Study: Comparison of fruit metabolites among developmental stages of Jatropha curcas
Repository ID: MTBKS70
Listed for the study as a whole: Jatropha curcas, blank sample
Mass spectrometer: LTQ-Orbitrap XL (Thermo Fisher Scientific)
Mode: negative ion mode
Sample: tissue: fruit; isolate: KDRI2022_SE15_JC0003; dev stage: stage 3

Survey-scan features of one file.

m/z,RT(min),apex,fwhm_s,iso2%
577.427,0.62,7.6e4,12,-
199.070,0.80,7.6e4,46,-
164.950,1.30,2.1e5,39,-
1052.287,1.36,8.1e4,138,-
199.064,1.54,7.4e4,30,-
349.098,1.66,6.8e4,78,-
348.091,1.86,7.3e4,35,-
478.059,1.98,7.5e4,19,-
199.059,2.28,9.7e4,67,-
350.109,2.33,8.8e4,51,-
283.954,2.54,6.8e4,11,-
348.090,2.63,7.0e4,14,-
223.045,2.66,1.0e5,11,-
577.118,2.72,7.0e4,9,-
208.063,2.92,1.5e5,27,-
350.108,3.04,8.6e4,23,-
119.035,3.10,8.5e4,94,-
218.958,3.31,7.6e4,25,-
199.058,3.31,7.1e4,39,-
223.959,3.43,6.7e4,48,-
268.961,3.46,1.4e5,16,-
386.075,3.46,1.1e5,30,-
133.014,3.46,1.1e5,16,-
281.957,3.46,1.0e5,30,-
256.935,3.46,8.1e4,50,-
350.109,3.51,9.8e4,53,-
254.938,3.54,8.7e4,19,-
199.056,3.57,7.7e4,11,-
199.055,3.78,7.2e4,16,-
444.089,3.93,1.6e5,78,-
161.045,4.02,6.8e5,86,-
208.063,4.43,1.7e5,101,-
140.986,4.43,1.1e5,166,-
133.014,4.52,6.9e4,46,-
350.109,4.58,1.1e5,27,-
348.089,4.58,7.8e4,34,-
286.949,4.58,7.0e4,119,-
143.035,4.61,1.3e5,16,-
636.044,4.67,1.6e5,9,74
765.184,4.67,1.6e5,7,-
148.949,4.67,1.4e5,10,-
508.902,4.67,8.4e4,9,-
199.058,4.67,7.8e4,9,-
332.942,4.70,7.9e5,12,77
322.941,4.70,2.0e5,10,-
336.936,4.70,1.3e5,12,-
752.021,4.70,1.2e5,5,-
407.016,4.70,6.8e4,21,-
446.922,4.72,6.4e5,25,-
448.919,4.72,5.9e5,25,-
690.042,4.72,3.3e5,23,43
560.901,4.72,2.4e5,10,-
450.916,4.72,2.1e5,23,-
676.878,4.72,1.0e5,21,-
246.959,4.72,1.0e5,23,-
805.024,4.72,9.9e4,8,-
776.027,4.72,7.9e4,18,-
504.895,4.72,7.0e4,7,-
562.898,4.75,2.7e5,23,48
272.950,4.75,1.0e5,18,-
486.921,4.75,9.4e4,16,-
677.881,4.75,8.1e4,20,-
646.888,4.78,1.2e5,20,74
804.022,4.78,1.1e5,18,-
360.939,4.78,8.9e4,23,-
704.878,4.78,7.5e4,14,-
244.964,4.81,2.5e5,16,-
590.897,4.81,1.9e5,18,-
817.862,4.81,1.5e5,13,-
618.892,4.81,1.4e5,14,-
846.357,4.81,1.4e5,13,-
540.898,4.81,1.1e5,16,52
505.914,4.81,1.0e5,18,-
588.912,4.81,1.0e5,13,-
426.918,4.81,9.0e4,14,-
1017.327,4.81,9.0e4,10,-
114.989,4.81,8.9e4,21,-
158.975,4.81,7.6e4,16,-
797.866,4.81,7.5e4,8,-
501.419,4.83,3.3e5,16,-
559.909,4.83,2.8e5,14,-
672.389,4.83,2.5e5,13,-
843.859,4.83,2.1e5,14,-
617.397,4.83,2.0e5,13,-
557.908,4.83,1.9e5,16,-
759.874,4.83,1.7e5,13,-
476.918,4.83,1.7e5,13,-
272.953,4.83,1.5e5,11,-
531.413,4.83,1.5e5,11,-
715.881,4.83,1.5e5,11,-
789.867,4.83,1.3e5,16,-
903.347,4.83,1.3e5,13,-
920.846,4.83,1.1e5,11,-
358.944,4.83,1.1e5,16,-
1074.319,4.83,1.0e5,11,-
587.404,4.83,1.0e5,11,-
883.186,4.83,9.6e4,11,-
998.165,4.83,8.6e4,10,-
703.382,4.83,7.4e4,13,-
929.844,4.83,7.3e4,10,-
